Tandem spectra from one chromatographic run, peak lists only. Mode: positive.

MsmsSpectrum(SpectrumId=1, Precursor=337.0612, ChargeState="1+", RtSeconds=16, mz=np.array([80.9479, 82.9449, 90.9765, 96.9217, 98.9188, 132.0032, 135.0028, 138.0526, 140.0682, 146.0188, 162.0499, 164.9301, 175.0454, 203.0766, 204.0242, 217.0554, 221.0184, 233.0504, 247.0661, 279.0554, 280.0912, 337.0609]), intensity=np.array([42, 32, 10, 100, 7, 13, 6, 6, 6, 5, 7, 10, 7, 11, 23, 6, 6, 5, 6, 15, 7, 90]))

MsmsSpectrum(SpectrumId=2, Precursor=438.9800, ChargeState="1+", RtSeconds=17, mz=np.array([62.9820, 80.9479, 82.9449, 96.9216, 98.9187, 112.8956, 114.8931, 135.0029, 171.9954, 191.0402, 196.8677, 199.9906, 206.8969, 207.0141, 255.0317, 323.0200, 335.0196, 381.0241, 382.0251, 403.0073, 404.0104, 405.0117]), intensity=np.array([5, 18, 4, 4, 2, 9, 3, 3, 1, 2, 2, 6, 2, 3, 2, 2, 1, 14, 2, 100, 12, 2]))

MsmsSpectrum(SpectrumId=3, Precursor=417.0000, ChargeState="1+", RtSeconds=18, mz=np.array([62.9820, 96.9216, 112.8956, 114.8929, 132.0031, 199.9906, 200.9935, 204.0238, 226.0060, 255.0321, 269.0475, 295.0240, 309.0403, 323.0193, 335.0191, 337.0349, 353.0305, 359.0432, 360.0468, 381.0252, 382.0282, 383.0306]), intensity=np.array([4, 3, 3, 1, 2, 27, 1, 2, 2, 9, 5, 1, 2, 6, 1, 6, 2, 8, 1, 100, 11, 2]))

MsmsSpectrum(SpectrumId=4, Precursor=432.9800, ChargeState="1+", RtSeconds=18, mz=np.array([80.9479, 82.9450, 96.9216, 112.8956, 114.8930, 135.0029, 164.9320, 199.9906, 204.0239, 215.9646, 269.0479, 337.0609, 359.0431, 375.0184, 396.9985, 398.0018, 398.9985]), intensity=np.array([6, 3, 2, 4, 2, 5, 1, 2, 1, 2, 2, 14, 6, 2, 100, 11, 6]))

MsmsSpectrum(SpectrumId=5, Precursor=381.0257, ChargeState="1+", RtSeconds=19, mz=np.array([62.9820, 80.9479, 82.9449, 96.9217, 132.0033, 135.0029, 150.9769, 162.0499, 164.9300, 191.0401, 199.9907, 203.0526, 207.0143, 212.9995, 226.0054, 255.0323, 269.0481, 323.0195, 335.0179, 337.0350, 353.0300, 381.0255]), intensity=np.array([12, 15, 12, 6, 4, 16, 5, 10, 19, 8, 55, 77, 5, 6, 3, 18, 5, 15, 3, 11, 4, 100]))

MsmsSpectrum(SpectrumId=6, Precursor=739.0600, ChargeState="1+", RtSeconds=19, mz=np.array([80.9484, 96.9217, 98.9196, 112.8955, 114.8929, 191.0419, 199.9904, 203.0550, 207.0159, 219.0282, 255.0368, 269.0520, 315.0788, 316.0856, 331.0579, 337.0693, 353.0369, 359.0490, 381.0246, 397.0031, 403.0074, 404.0195]), intensity=np.array([5, 15, 5, 47, 24, 5, 32, 9, 3, 4, 9, 11, 100, 4, 9, 3, 17, 13, 31, 4, 61, 3]))

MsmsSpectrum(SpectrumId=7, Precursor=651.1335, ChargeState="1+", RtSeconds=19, mz=np.array([182.0423, 199.9906, 204.0244, 257.0739, 269.0477, 287.0580, 301.0375, 315.0788, 316.0822, 317.0841, 337.0612, 359.0432, 360.0461]), intensity=np.array([3, 2, 1, 2, 7, 3, 2, 100, 13, 2, 1, 45, 6]))

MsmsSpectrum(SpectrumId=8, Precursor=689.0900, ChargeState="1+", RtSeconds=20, mz=np.array([182.0449, 219.0518, 220.0009, 233.0328, 257.0783, 263.0416, 315.0267, 315.0788, 316.0826, 331.0517, 337.0616, 338.0704, 352.9736, 353.0352, 354.0387, 355.0349, 359.0472, 375.0231, 396.9982, 398.0021, 399.0037, 689.0857]), intensity=np.array([3, 2, 2, 2, 3, 2, 2, 84, 10, 8, 10, 2, 3, 100, 13, 7, 1, 2, 31, 3, 1, 4]))

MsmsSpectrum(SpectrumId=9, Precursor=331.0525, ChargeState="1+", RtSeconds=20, mz=np.array([56.9651, 125.1079, 142.0189, 144.0347, 164.0240, 164.9320, 181.0675, 199.0784, 200.0248, 201.0576, 211.0723, 212.0909, 213.0556, 217.0886, 225.0543, 243.0646, 261.0786, 269.0439, 287.0539, 288.0622, 305.0643, 331.0527]), intensity=np.array([4, 1, 1, 1, 1, 2, 2, 2, 1, 1, 2, 1, 1, 2, 9, 10, 1, 5, 11, 2, 5, 100]))

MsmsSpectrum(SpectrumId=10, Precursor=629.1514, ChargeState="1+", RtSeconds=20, mz=np.array([132.0033, 138.0527, 175.0455, 203.0766, 204.0242, 217.0553, 221.0865, 233.0503, 247.0661, 279.0554, 315.0787, 316.0821, 337.0609, 338.0641, 339.0677]), intensity=np.array([2, 1, 1, 3, 7, 1, 1, 1, 2, 3, 13, 2, 100, 12, 2]))

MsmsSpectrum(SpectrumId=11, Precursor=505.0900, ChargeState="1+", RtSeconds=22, mz=np.array([132.0044, 138.0542, 176.0658, 204.0255, 221.0891, 248.0891, 269.0521, 279.0597, 287.0603, 315.0751, 331.0495, 337.0609, 338.0651, 338.1237, 345.9881, 359.0427, 360.0506, 375.0087, 376.0173, 403.0082, 406.9664, 468.7520]), intensity=np.array([4, 2, 33, 15, 2, 3, 8, 8, 6, 2, 7, 100, 16, 8, 2, 30, 3, 57, 4, 13, 2, 2]))

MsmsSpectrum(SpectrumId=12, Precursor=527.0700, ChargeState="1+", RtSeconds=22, mz=np.array([91.9256, 112.1007, 112.8967, 132.0041, 176.0656, 192.0408, 199.9934, 204.0258, 235.0950, 269.0520, 287.0600, 302.0220, 315.0841, 337.0606, 338.1237, 353.0395, 359.0432, 360.0518, 381.0271, 396.9920, 473.9730, 494.4458]), intensity=np.array([5, 4, 9, 4, 29, 6, 6, 4, 5, 17, 7, 5, 7, 100, 5, 18, 96, 18, 26, 41, 4, 4]))

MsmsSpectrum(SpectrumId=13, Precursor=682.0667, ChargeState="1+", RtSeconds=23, mz=np.array([112.8963, 128.0611, 182.0442, 257.0770, 291.9778, 315.0436, 315.0788, 316.0834, 316.1405, 317.0864, 337.0644, 345.9862, 389.9798, 390.9845, 466.9308]), intensity=np.array([1, 1, 2, 1, 2, 5, 100, 15, 2, 2, 1, 2, 7, 17, 1]))

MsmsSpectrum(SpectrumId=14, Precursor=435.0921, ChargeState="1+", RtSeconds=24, mz=np.array([176.0682, 196.0961, 204.0268, 218.0789, 225.0578, 243.0650, 248.0830, 269.0479, 279.0587, 287.0539, 288.0607, 305.0706, 315.0788, 316.0855, 316.1415, 317.0611, 331.0438, 332.0506, 337.0607, 338.0692, 338.1205, 397.0059]), intensity=np.array([14, 7, 4, 6, 16, 27, 10, 12, 5, 35, 3, 19, 56, 7, 12, 3, 77, 7, 100, 12, 5, 15]))

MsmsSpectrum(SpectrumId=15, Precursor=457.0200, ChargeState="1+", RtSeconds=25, mz=np.array([80.9484, 149.0206, 164.9203, 164.9324, 164.9945, 199.9926, 203.0791, 204.0263, 218.0786, 269.0521, 279.0583, 287.0606, 301.0389, 314.0904, 337.0606, 338.0681, 345.9879, 353.0269, 358.9998, 359.0429, 360.0506, 389.9795]), intensity=np.array([3, 15, 6, 7, 4, 5, 5, 8, 4, 15, 4, 4, 5, 4, 65, 4, 6, 28, 9, 100, 14, 6]))

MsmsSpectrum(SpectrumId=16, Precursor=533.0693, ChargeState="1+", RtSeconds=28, mz=np.array([150.8414, 152.9456, 158.9608, 181.9515, 207.9931, 210.0529, 222.0469, 236.9715, 238.0031, 239.0119, 251.9836, 264.9875, 280.0137, 324.0005, 325.0086, 353.0302, 367.9978, 369.0052, 369.1194]), intensity=np.array([4, 3, 4, 3, 4, 6, 19, 4, 4, 14, 17, 61, 7, 100, 13, 6, 27, 5, 22]))

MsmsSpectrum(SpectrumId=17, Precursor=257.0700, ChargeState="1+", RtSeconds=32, mz=np.array([57.0706, 60.0815, 67.0551, 80.0184, 84.0815, 85.0290, 86.0970, 88.0763, 95.0861, 96.0909, 98.9214, 104.1069, 111.1042, 125.0008, 128.0724, 142.0516, 153.9242, 174.9881, 184.0759, 188.9513, 234.9512, 239.0668]), intensity=np.array([4, 3, 2, 2, 4, 3, 4, 2, 3, 2, 2, 100, 2, 4, 3, 2, 2, 2, 10, 2, 36, 14]))

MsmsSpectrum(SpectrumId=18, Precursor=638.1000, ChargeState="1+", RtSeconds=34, mz=np.array([101.0306, 132.0671, 160.0602, 174.1628, 293.0975]), intensity=np.array([5, 32, 100, 5, 62]))

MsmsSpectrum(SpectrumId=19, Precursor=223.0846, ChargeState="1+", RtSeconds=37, mz=np.array([61.0403, 104.9930, 113.9642, 119.0502, 120.0818, 137.9655, 141.9595, 155.9747, 156.9846, 159.9703, 160.1144, 172.9543, 174.9955, 176.1070, 176.9805, 177.9562, 178.1240, 182.9635, 190.9650, 199.9970, 200.9722, 223.0866]), intensity=np.array([8, 9, 15, 10, 13, 9, 11, 100, 27, 12, 8, 34, 26, 38, 65, 61, 9, 10, 9, 80, 73, 15]))

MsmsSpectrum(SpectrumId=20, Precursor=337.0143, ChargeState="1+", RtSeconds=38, mz=np.array([70.0657, 116.9671, 132.0045, 141.9995, 153.9986, 195.0257, 197.0769, 198.0798, 203.0793, 204.0271, 215.0866, 216.0904, 247.0684, 249.0365, 267.0450, 268.0485, 279.0602, 285.0599, 293.0272, 311.0347, 312.0446, 317.0591]), intensity=np.array([9, 11, 22, 23, 9, 9, 64, 7, 19, 29, 100, 9, 6, 9, 94, 17, 20, 26, 8, 35, 7, 8]))

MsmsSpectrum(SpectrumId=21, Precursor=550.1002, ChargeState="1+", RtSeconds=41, mz=np.array([52.9808, 98.9941, 112.1007, 144.0815, 146.0596, 159.0932, 188.0705, 189.0738, 193.7754, 205.0971, 206.1018, 302.0239, 346.0144, 347.0185, 366.7220]), intensity=np.array([1, 1, 6, 2, 14, 3, 100, 15, 1, 34, 2, 9, 7, 3, 2]))

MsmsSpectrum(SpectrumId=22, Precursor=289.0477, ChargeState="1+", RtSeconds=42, mz=np.array([56.9655, 84.9602, 85.0290, 91.9262, 102.9709, 129.0569, 174.0248, 192.0333, 206.0515, 215.0523, 217.0650, 233.0610, 235.0788, 243.0478, 249.0599, 261.0282, 261.0540, 262.0571, 267.8857, 279.0359, 279.0640, 280.0714]), intensity=np.array([7, 3, 5, 2, 2, 2, 7, 13, 3, 6, 18, 2, 8, 6, 2, 5, 100, 13, 2, 3, 32, 5]))

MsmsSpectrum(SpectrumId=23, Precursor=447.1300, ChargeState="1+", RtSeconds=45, mz=np.array([50.9570, 88.0531, 188.0722, 217.0661, 222.1254, 235.0790, 249.0634, 261.0289, 261.0540, 262.0611, 279.0644, 306.2290]), intensity=np.array([3, 4, 7, 9, 5, 5, 5, 7, 100, 6, 32, 4]))

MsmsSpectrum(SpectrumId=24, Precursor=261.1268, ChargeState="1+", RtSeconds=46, mz=np.array([57.0706, 69.0705, 84.0445, 86.0964, 87.1005, 91.0547, 116.0718, 130.0499, 132.1019, 133.1064, 170.1193, 172.1715, 198.1130, 237.9098, 244.1167, 245.1234, 261.1298]), intensity=np.array([1, 1, 10, 30, 2, 1, 2, 8, 21, 2, 1, 2, 6, 1, 4, 1, 100]))

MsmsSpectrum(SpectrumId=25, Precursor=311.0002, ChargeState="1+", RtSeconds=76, mz=np.array([57.0705, 106.1049, 175.0358, 178.0197, 180.0347, 196.0305, 198.0448, 206.0156, 221.1671, 224.0230, 225.0281, 242.0364, 266.1889, 287.9841, 288.9291, 288.9885, 305.9998]), intensity=np.array([10, 5, 6, 14, 14, 24, 9, 24, 13, 100, 10, 14, 6, 79, 12, 7, 37]))

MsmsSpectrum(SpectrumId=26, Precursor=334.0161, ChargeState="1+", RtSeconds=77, mz=np.array([56.9654, 129.1400, 178.0197, 180.0348, 196.0302, 198.0465, 206.0148, 224.0231, 225.0299, 242.0356, 287.9844, 305.9943, 317.3288]), intensity=np.array([5, 6, 15, 11, 13, 9, 24, 93, 7, 14, 100, 45, 7]))

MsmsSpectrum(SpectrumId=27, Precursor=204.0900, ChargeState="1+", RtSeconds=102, mz=np.array([55.9353, 60.0448, 84.9597, 90.9482, 105.9357, 109.0659, 116.0535, 123.9460, 128.9509, 130.0513, 139.9822, 141.9797, 144.9930, 146.0605, 146.9628, 163.0023, 163.9400, 169.0870, 176.9738, 181.9509, 188.0709, 204.0888]), intensity=np.array([10, 100, 18, 4, 9, 12, 5, 4, 20, 4, 34, 5, 6, 18, 15, 19, 35, 5, 5, 24, 27, 9]))

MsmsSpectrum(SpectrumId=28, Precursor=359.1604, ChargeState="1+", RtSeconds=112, mz=np.array([86.0972, 102.0922, 164.9625, 225.1053, 251.9728, 264.1053, 266.1225, 267.1182, 268.0995, 282.0843, 282.1116, 283.1150, 285.1225, 286.1310, 296.0998, 296.1332, 299.1409, 310.1107, 324.1266, 325.1309, 342.1011, 359.1598]), intensity=np.array([3, 3, 3, 5, 3, 13, 14, 16, 4, 5, 100, 21, 21, 4, 4, 15, 3, 5, 3, 3, 4, 22]))

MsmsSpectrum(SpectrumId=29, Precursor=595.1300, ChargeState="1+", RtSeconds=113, mz=np.array([65.0621, 82.9244, 102.0858, 279.0937, 317.0460, 318.0546, 319.0491, 323.0588, 325.9347, 485.3115, 486.3156]), intensity=np.array([3, 4, 4, 4, 100, 20, 8, 7, 5, 19, 5]))

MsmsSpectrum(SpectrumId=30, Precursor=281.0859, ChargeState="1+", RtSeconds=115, mz=np.array([68.0498, 92.0493, 93.0526, 108.0443, 109.0477, 110.0598, 122.0711, 124.0869, 125.0906, 126.0937, 156.0112, 157.0148, 158.0065, 159.0104, 176.0169, 204.0437, 205.0468, 206.0389, 207.0426, 213.1133, 214.1167, 281.0862]), intensity=np.array([3, 25, 10, 42, 17, 3, 6, 88, 31, 2, 29, 28, 42, 4, 3, 63, 66, 100, 9, 8, 8, 94]))

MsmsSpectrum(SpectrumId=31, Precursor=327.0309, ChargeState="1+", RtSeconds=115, mz=np.array([163.0082, 181.0171, 182.0229, 199.0279, 200.0334, 201.0452, 206.0127, 208.0089, 217.0382, 224.0238, 244.9779, 262.9621, 262.9890, 263.9089, 263.9966, 264.9888, 280.9992, 282.0052, 283.0013, 286.0043, 299.0135, 304.0146]), intensity=np.array([4, 35, 3, 76, 2, 3, 3, 3, 13, 6, 14, 5, 100, 10, 9, 2, 78, 3, 3, 17, 6, 14]))

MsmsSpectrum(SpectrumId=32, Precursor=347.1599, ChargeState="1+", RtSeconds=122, mz=np.array([227.1220, 228.1018, 245.1333, 255.0890, 255.1171, 256.1002, 256.1202, 269.1324, 273.0829, 273.0955, 273.1279, 274.1104, 274.1329, 275.1125, 287.1437, 288.1473, 297.1288, 315.0989, 315.1390, 316.1363, 329.1556, 330.1527]), intensity=np.array([8, 7, 3, 2, 25, 6, 4, 3, 3, 7, 100, 11, 18, 2, 18, 4, 3, 6, 88, 20, 26, 5]))

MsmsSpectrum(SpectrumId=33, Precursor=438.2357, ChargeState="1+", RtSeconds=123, mz=np.array([82.9462, 98.0972, 110.0725, 136.0888, 164.1185, 173.1510, 207.1287, 220.1111, 221.1140, 235.1546, 236.1609, 263.1535, 394.2511]), intensity=np.array([6, 41, 37, 37, 7, 6, 5, 100, 7, 71, 9, 26, 26]))

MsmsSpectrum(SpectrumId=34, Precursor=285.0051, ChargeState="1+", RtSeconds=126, mz=np.array([117.0574, 118.0618, 143.0732, 144.0774, 158.0850, 187.0640, 197.9752, 202.1095, 211.9914, 223.9728, 224.9762, 225.9474, 225.9682, 226.9716, 239.0033, 249.9701, 252.1164, 266.9874, 267.9516, 267.9783, 268.9812, 285.0064]), intensity=np.array([15, 1, 14, 1, 1, 2, 2, 2, 3, 2, 2, 4, 92, 12, 6, 2, 1, 2, 5, 100, 15, 2]))

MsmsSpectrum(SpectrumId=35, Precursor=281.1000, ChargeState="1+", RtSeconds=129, mz=np.array([60.0811, 61.0845, 117.0574, 143.0729, 152.0260, 176.0261, 178.0412, 180.0210, 181.0244, 182.0178, 204.0219, 222.0314, 223.0348, 224.0283]), intensity=np.array([100, 3, 1, 1, 1, 1, 2, 72, 8, 16, 1, 88, 12, 21]))

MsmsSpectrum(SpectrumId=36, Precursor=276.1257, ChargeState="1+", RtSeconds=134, mz=np.array([55.9352, 93.0705, 97.0111, 109.1020, 132.0129, 169.9353, 172.1344, 183.9115, 201.9223, 203.9382, 211.9297, 212.1133, 213.9226, 219.9345, 230.1238, 231.9330, 234.9543, 236.9424, 254.9140, 258.1175, 272.9230, 276.1255]), intensity=np.array([9, 3, 5, 2, 8, 7, 2, 10, 12, 10, 5, 7, 100, 2, 6, 23, 6, 18, 9, 5, 2, 27]))

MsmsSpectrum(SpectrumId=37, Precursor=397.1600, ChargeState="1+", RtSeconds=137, mz=np.array([59.9033, 64.0354, 71.0861, 155.0678, 213.7552, 361.1888, 397.1597]), intensity=np.array([1, 1, 1, 1, 1, 4, 100]))

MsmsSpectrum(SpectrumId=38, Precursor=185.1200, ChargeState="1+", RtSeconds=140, mz=np.array([55.9348, 84.9597, 88.0215, 90.9476, 101.0596, 102.9701, 105.9348, 116.9721, 117.9798, 120.9808, 123.9454, 128.9523, 135.0076, 135.9459, 143.9969, 146.9614, 153.9559, 162.0072, 163.0024, 163.9400, 175.0315, 181.9507]), intensity=np.array([21, 100, 7, 11, 7, 23, 15, 6, 10, 13, 18, 17, 8, 8, 16, 12, 6, 17, 13, 29, 9, 22]))

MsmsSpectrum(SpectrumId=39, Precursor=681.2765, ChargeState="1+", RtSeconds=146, mz=np.array([101.0240, 102.0555, 124.0765, 152.0706, 153.0760, 204.0663, 224.1105, 225.1065, 266.1214, 267.1122, 268.1204, 283.1467, 284.1317, 285.1224, 286.1267, 299.1422, 301.1590, 335.1401, 366.1388, 411.1624, 429.1660, 430.1696]), intensity=np.array([8, 4, 4, 100, 10, 3, 20, 4, 14, 31, 6, 4, 14, 80, 24, 4, 14, 4, 5, 13, 77, 17]))

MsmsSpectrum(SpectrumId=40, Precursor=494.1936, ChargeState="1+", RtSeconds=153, mz=np.array([73.9383, 123.0455, 146.0613, 217.0885, 252.1046, 253.1004, 268.0562, 273.1227, 283.2703, 287.1442, 299.1019, 300.1097, 313.1231, 315.1326, 316.1414, 318.1740, 329.1541, 331.1324, 347.1607, 348.1675, 462.1732, 494.1923]), intensity=np.array([4, 5, 8, 4, 4, 7, 4, 42, 5, 4, 77, 15, 16, 36, 7, 23, 5, 16, 41, 5, 17, 100]))

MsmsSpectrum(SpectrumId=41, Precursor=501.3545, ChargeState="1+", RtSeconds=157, mz=np.array([81.0703, 84.0811, 102.0913, 103.0955, 115.8835, 118.0871, 123.0397, 123.1182, 124.1131, 128.1081, 264.2703, 376.7504, 469.0049, 501.3541]), intensity=np.array([4, 3, 100, 4, 2, 8, 2, 11, 2, 3, 2, 2, 2, 37]))

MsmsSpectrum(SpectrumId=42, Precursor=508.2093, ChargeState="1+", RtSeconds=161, mz=np.array([63.9898, 123.9979, 251.1195, 279.1148, 287.1440, 297.1261, 314.6650, 329.1492, 330.1575, 332.1891, 333.1301, 361.1756, 362.1858, 389.1863, 424.4417, 459.2714, 508.2168]), intensity=np.array([4, 5, 7, 19, 5, 23, 5, 45, 7, 11, 50, 100, 28, 6, 6, 6, 32]))

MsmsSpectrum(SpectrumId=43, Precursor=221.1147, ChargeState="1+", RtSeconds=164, mz=np.array([82.1019, 90.9765, 105.0702, 123.0814, 138.9199, 163.1499, 174.9875, 175.0292, 176.9805, 181.9881, 194.9929, 198.0031, 199.9966, 221.1179]), intensity=np.array([4, 49, 4, 5, 4, 4, 27, 8, 95, 4, 18, 9, 100, 43]))

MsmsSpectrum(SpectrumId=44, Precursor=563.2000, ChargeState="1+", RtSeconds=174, mz=np.array([89.0604, 102.8643, 133.0875, 144.0947, 221.0624, 232.9920, 283.1759, 389.2328, 563.1982]), intensity=np.array([25, 5, 23, 6, 6, 6, 6, 9, 100]))

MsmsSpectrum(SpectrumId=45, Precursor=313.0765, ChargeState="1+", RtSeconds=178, mz=np.array([92.0493, 93.0525, 108.0443, 109.0478, 110.0599, 127.0504, 154.0612, 155.0690, 156.0113, 156.0767, 157.0148, 157.0807, 158.0065, 158.0815, 159.0104, 218.0229, 219.0260, 220.0182, 245.1028, 246.1061, 247.1083, 313.0768]), intensity=np.array([25, 8, 44, 19, 4, 4, 4, 7, 39, 100, 33, 38, 45, 6, 4, 6, 7, 7, 16, 18, 4, 96]))

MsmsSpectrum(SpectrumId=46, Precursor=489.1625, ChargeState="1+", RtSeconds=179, mz=np.array([88.9506, 89.0602, 95.9518, 108.0896, 136.9120, 232.2521, 235.9137, 279.9029, 295.2105, 489.1631]), intensity=np.array([5, 7, 5, 5, 6, 6, 6, 6, 9, 100]))

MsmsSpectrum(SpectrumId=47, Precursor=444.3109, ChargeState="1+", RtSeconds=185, mz=np.array([56.9520, 60.0823, 67.9818, 83.9917, 84.0809, 131.0868, 187.1513, 188.1541, 202.1097, 444.3109]), intensity=np.array([2, 2, 2, 2, 2, 3, 15, 2, 2, 100]))

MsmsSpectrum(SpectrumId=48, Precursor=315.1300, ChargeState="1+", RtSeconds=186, mz=np.array([102.0920, 152.0725, 186.0930, 188.0726, 199.1255, 212.0963, 227.1177, 228.1211, 232.9295, 241.1358, 250.9400, 251.1198, 253.1328, 255.1123, 256.1196, 268.0992, 269.1277, 270.1353, 287.1380, 288.1465, 297.1228, 298.1294]), intensity=np.array([4, 9, 5, 6, 3, 3, 100, 21, 5, 3, 3, 6, 11, 55, 9, 3, 53, 9, 54, 10, 26, 3]))

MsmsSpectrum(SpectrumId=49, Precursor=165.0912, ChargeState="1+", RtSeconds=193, mz=np.array([56.9652, 84.9597, 100.0243, 102.9702, 105.0699, 107.0490, 120.0808, 120.9809, 124.0871, 125.9863, 134.0304, 135.0806, 138.0676, 138.9913, 141.9787, 143.0359, 143.9968, 150.0677, 151.0754, 152.0412, 161.0467, 165.0910]), intensity=np.array([17, 100, 2, 24, 5, 1, 11, 12, 3, 4, 3, 2, 2, 1, 2, 28, 7, 1, 8, 43, 1, 21]))

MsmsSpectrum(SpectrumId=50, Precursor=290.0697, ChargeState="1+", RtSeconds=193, mz=np.array([54.0101, 56.9652, 69.8967, 81.0704, 97.0650, 123.1186, 165.0916, 201.0575, 241.0770, 243.0584, 249.0459, 252.0343, 267.0277, 267.0534, 268.0565, 271.2081, 285.0637, 286.0724, 290.0721]), intensity=np.array([1, 14, 1, 2, 2, 2, 2, 7, 2, 2, 5, 7, 6, 100, 13, 2, 71, 9, 3]))

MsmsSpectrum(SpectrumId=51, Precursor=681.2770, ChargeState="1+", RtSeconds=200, mz=np.array([108.1311, 152.0717, 168.7898, 172.0772, 184.0742, 190.0884, 205.0992, 219.9430, 255.1149, 276.2000, 299.1387, 300.1470, 301.1517, 411.1608, 429.1637]), intensity=np.array([7, 23, 6, 12, 8, 12, 14, 5, 11, 7, 100, 30, 9, 9, 54]))

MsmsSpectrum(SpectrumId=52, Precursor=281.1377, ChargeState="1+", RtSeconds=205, mz=np.array([55.0185, 55.0549, 69.0704, 81.0704, 83.0861, 87.0448, 95.0864, 107.0863, 115.0391, 135.1176, 149.0979, 153.0559, 179.0702, 189.0937, 203.1068, 207.1014, 221.1169, 231.1018, 232.1073, 249.1147, 259.0847, 281.1415]), intensity=np.array([18, 11, 11, 12, 22, 27, 24, 12, 100, 9, 36, 10, 69, 32, 80, 98, 70, 43, 10, 12, 45, 61]))

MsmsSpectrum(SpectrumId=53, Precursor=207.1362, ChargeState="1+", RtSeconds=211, mz=np.array([84.9597, 102.9702, 115.9641, 120.9809, 125.9863, 133.9756, 138.9926, 143.9969, 145.0022, 149.0611, 162.0073, 166.0529, 167.0152, 184.9696, 185.9304, 191.0729, 203.9416, 207.1360]), intensity=np.array([100, 22, 3, 9, 16, 1, 1, 45, 1, 1, 5, 1, 1, 3, 2, 5, 3, 6]))

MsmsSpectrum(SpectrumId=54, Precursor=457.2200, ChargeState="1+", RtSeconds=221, mz=np.array([123.1174, 142.9399, 202.1095, 239.9278, 369.7631, 457.2201]), intensity=np.array([10, 27, 7, 8, 7, 100]))

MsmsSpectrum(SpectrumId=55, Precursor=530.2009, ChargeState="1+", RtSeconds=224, mz=np.array([56.9652, 154.9320, 172.9427, 190.9534, 195.9589, 213.9693, 327.1623, 345.1730, 346.1759, 363.1842, 407.1194, 408.1229, 425.1306, 426.1330, 443.0565, 443.0842, 443.1410, 444.1441, 445.1415, 448.1454, 466.1569, 484.1686]), intensity=np.array([3, 14, 46, 35, 30, 26, 7, 10, 3, 8, 12, 4, 38, 9, 3, 4, 100, 25, 6, 3, 5, 4]))

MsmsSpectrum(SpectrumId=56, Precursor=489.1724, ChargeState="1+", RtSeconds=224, mz=np.array([56.9656, 123.0424, 123.1183, 154.9333, 172.9430, 179.0693, 190.9540, 195.9608, 213.9498, 213.9722, 229.0863, 327.1696, 345.1794, 363.1906, 407.1279, 413.8730, 425.1399, 426.1406, 443.1413, 444.1466, 445.1444, 466.1617]), intensity=np.array([5, 3, 4, 10, 30, 3, 31, 10, 3, 13, 4, 5, 16, 7, 16, 4, 40, 7, 100, 30, 6, 4]))

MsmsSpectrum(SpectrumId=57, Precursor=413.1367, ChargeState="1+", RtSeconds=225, mz=np.array([69.0454, 76.0402, 81.0705, 93.0711, 95.0864, 119.0862, 121.1024, 123.0433, 123.1182, 135.1185, 142.9386, 144.9355, 145.1024, 161.1334, 184.0748, 201.1658, 233.1896, 239.1820, 247.0512, 301.1451, 321.2627, 339.2723]), intensity=np.array([4, 21, 4, 3, 4, 4, 3, 3, 4, 3, 100, 3, 4, 3, 8, 3, 19, 3, 3, 3, 4, 5]))

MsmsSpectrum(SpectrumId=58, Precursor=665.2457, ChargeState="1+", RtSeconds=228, mz=np.array([101.0234, 162.0550, 172.0757, 187.0870, 188.0707, 205.0972, 215.0848, 229.0971, 232.0843, 233.0916, 269.0962, 291.0966, 315.1012, 315.1382, 316.1049, 316.1419, 333.1067, 341.1131, 443.1453, 444.1492, 511.1987, 529.2102]), intensity=np.array([18, 16, 14, 14, 67, 30, 14, 11, 12, 50, 14, 12, 100, 92, 24, 21, 26, 11, 29, 12, 23, 17]))

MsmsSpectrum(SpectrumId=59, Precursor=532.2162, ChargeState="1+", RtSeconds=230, mz=np.array([56.9655, 89.0605, 133.0869, 136.9229, 154.9343, 172.9429, 184.0757, 190.9535, 195.9589, 196.9638, 213.9693, 220.9625, 236.9848, 347.1935, 365.2055, 391.3063, 427.1436, 428.1570, 429.1551, 445.1565, 446.1613, 486.1927]), intensity=np.array([5, 11, 5, 5, 28, 98, 3, 100, 85, 4, 76, 3, 3, 6, 3, 3, 28, 5, 3, 69, 22, 16]))

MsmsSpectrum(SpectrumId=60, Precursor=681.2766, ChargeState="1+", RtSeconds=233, mz=np.array([86.0972, 142.9422, 152.0723, 175.0002, 184.0751, 253.8911, 263.7196, 299.1381, 300.1473, 301.1553, 331.1253, 429.1665, 541.4976]), intensity=np.array([6, 4, 23, 4, 5, 4, 5, 100, 26, 5, 4, 35, 5]))

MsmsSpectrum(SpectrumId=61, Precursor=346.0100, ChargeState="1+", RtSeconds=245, mz=np.array([51.9372, 70.0657, 99.0927, 112.0995, 116.9517, 120.9673, 124.0170, 132.9470, 136.0635, 159.2081, 172.0308, 174.0100, 186.0466, 191.1836, 217.0300, 226.2186, 230.0004, 243.0091, 265.7888, 302.0183, 303.0248, 346.0129]), intensity=np.array([4, 18, 5, 100, 5, 9, 5, 5, 4, 4, 5, 4, 4, 4, 22, 16, 6, 8, 4, 45, 8, 5]))

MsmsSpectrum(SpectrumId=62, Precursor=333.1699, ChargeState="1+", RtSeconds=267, mz=np.array([57.0706, 69.0708, 72.9729, 80.0467, 95.0859, 96.9330, 123.1190, 216.1073, 243.1306, 261.1402, 269.1064, 269.9599, 277.1062, 279.2360, 287.1158, 288.0957, 288.1246, 292.1259, 305.1294, 311.0841, 333.1666]), intensity=np.array([2, 1, 1, 1, 2, 1, 1, 1, 7, 6, 9, 2, 2, 2, 41, 2, 6, 2, 5, 1, 100]))

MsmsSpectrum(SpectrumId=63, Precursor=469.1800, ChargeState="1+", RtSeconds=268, mz=np.array([81.0699, 133.0658, 152.0966, 184.0751, 192.9610, 202.1101, 222.2472, 469.1818]), intensity=np.array([7, 11, 6, 7, 5, 7, 5, 100]))

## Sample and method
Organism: Homo sapiens
Instrument: Q Exactive
Preparation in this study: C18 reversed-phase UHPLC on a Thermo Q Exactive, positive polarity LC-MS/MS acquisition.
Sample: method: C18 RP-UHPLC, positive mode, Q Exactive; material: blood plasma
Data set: ONR HumanStudy
Accession: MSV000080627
